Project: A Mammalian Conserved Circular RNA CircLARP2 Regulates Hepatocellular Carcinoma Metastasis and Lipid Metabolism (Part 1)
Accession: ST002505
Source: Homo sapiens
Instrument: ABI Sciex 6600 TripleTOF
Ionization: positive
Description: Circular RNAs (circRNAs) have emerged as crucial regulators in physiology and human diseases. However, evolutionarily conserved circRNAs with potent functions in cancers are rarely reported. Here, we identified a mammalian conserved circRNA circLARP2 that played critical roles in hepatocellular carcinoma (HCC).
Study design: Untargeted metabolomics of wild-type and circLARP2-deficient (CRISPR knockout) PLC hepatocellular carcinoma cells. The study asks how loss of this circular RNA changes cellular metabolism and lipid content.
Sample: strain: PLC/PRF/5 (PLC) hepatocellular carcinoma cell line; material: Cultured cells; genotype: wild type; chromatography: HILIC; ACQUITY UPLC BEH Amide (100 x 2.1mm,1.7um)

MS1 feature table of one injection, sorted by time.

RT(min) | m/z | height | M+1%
6.80 | 260.170 | 4.6e3 | 16
6.80 | 635.095 | 3.3e3 | -
6.80 | 474.251 | 2.7e3 | 25
6.80 | 200.040 | 2.6e3 | -
6.80 | 574.092 | 2.4e3 | -
6.82 | 666.128 | 8.3e3 | 26
6.82 | 688.109 | 3.4e3 | 27
6.82 | 325.056 | 2.8e3 | -
6.82 | 333.569 | 2.6e3 | -
6.84 | 437.185 | 2.4e3 | -
6.86 | 304.112 | 1.9e4 | -
6.86 | 326.093 | 1.5e4 | 13
6.86 | 430.228 | 5.4e3 | 24
6.86 | 233.112 | 4.9e3 | -
6.86 | 459.166 | 4.2e3 | -
6.86 | 342.067 | 3.3e3 | -
6.86 | 252.105 | 2.4e3 | -
6.87 | 171.076 | 1.7e4 | 12
6.87 | 162.075 | 1.4e4 | 8
6.87 | 144.065 | 1.1e4 | -
6.87 | 229.117 | 1.0e4 | 17
6.87 | 241.077 | 8.3e3 | -
6.87 | 116.070 | 4.9e3 | -
6.87 | 202.070 | 4.3e3 | -
6.87 | 98.060 | 2.8e3 | -
6.87 | 452.208 | 2.7e3 | 24
6.87 | 90.054 | 2.3e3 | -
6.88 | 497.144 | 4.7e3 | -
6.88 | 513.117 | 2.5e3 | -
6.90 | 374.212 | 6.1e3 | -
6.90 | 201.015 | 3.7e3 | -
6.90 | 636.080 | 3.6e3 | -
6.90 | 375.221 | 3.0e3 | 23
6.91 | 363.185 | 1.7e4 | 16
6.91 | 249.095 | 6.3e3 | -
6.91 | 171.095 | 4.7e3 | -
6.91 | 385.166 | 4.7e3 | 21
6.91 | 265.069 | 4.5e3 | 22
6.91 | 401.141 | 3.1e3 | -
6.91 | 421.017 | 3.0e3 | -
6.91 | 250.091 | 2.4e3 | -
6.92 | 399.035 | 6.6e3 | -
6.92 | 210.086 | 4.2e3 | -
6.92 | 276.166 | 3.9e3 | 23
6.92 | 201.084 | 3.5e3 | -
6.92 | 474.174 | 3.2e3 | 30
6.92 | 810.424 | 3.1e3 | 49
6.92 | 250.094 | 2.9e3 | -
6.92 | 709.381 | 2.6e3 | 48
6.92 | 222.996 | 2.5e3 | -
6.92 | 560.213 | 2.3e3 | -
6.94 | 393.027 | 1.8e4 | 21
6.94 | 415.142 | 1.7e4 | -
6.94 | 431.113 | 9.0e3 | 22
6.94 | 348.178 | 4.0e3 | 48
6.94 | 289.160 | 2.6e3 | -
6.94 | 261.036 | 2.6e3 | -
6.94 | 695.339 | 2.4e3 | -
6.95 | 274.067 | 7.5e3 | 9
6.95 | 393.157 | 2.5e3 | -
6.95 | 527.153 | 2.4e3 | -
6.96 | 331.109 | 1.0e4 | 15
6.96 | 389.176 | 9.7e3 | 20
6.96 | 347.083 | 8.7e3 | 16
6.96 | 309.129 | 5.1e3 | -
6.96 | 262.149 | 4.0e3 | -
6.96 | 1039.994 | 2.3e3 | 83
6.98 | 188.174 | 7.9e3 | -
6.98 | 261.143 | 7.3e3 | -
6.98 | 471.225 | 2.4e3 | -
6.98 | 770.907 | 2.4e3 | 106
6.99 | 389.172 | 7.2e3 | 27
7.00 | 516.187 | 3.8e3 | 26
7.00 | 417.207 | 3.0e3 | -
7.00 | 98.983 | 2.9e3 | -
7.01 | 260.052 | 1.4e4 | -
7.01 | 282.033 | 7.7e3 | 10
7.01 | 447.215 | 6.4e3 | 32
7.01 | 242.039 | 3.9e3 | -
7.01 | 173.019 | 3.8e3 | -
7.01 | 106.049 | 3.5e3 | -
7.01 | 233.111 | 3.2e3 | -
7.01 | 310.174 | 2.6e3 | -
7.01 | 304.016 | 2.4e3 | -
7.03 | 271.089 | 2.2e4 | 11
7.03 | 231.096 | 1.9e4 | -
7.03 | 120.065 | 1.4e4 | -
7.03 | 486.178 | 8.5e3 | 19
7.03 | 287.062 | 5.4e3 | 17
7.03 | 417.266 | 4.3e3 | 32
7.03 | 242.043 | 3.8e3 | -
7.03 | 502.151 | 3.4e3 | -
7.03 | 232.080 | 3.4e3 | -
7.03 | 293.072 | 3.2e3 | -
7.03 | 460.236 | 3.0e3 | -
7.04 | 445.152 | 1.1e4 | 20
7.04 | 318.175 | 8.6e3 | -
7.04 | 652.078 | 5.8e3 | -
7.04 | 423.168 | 3.2e3 | 28
7.04 | 674.325 | 3.0e3 | 95
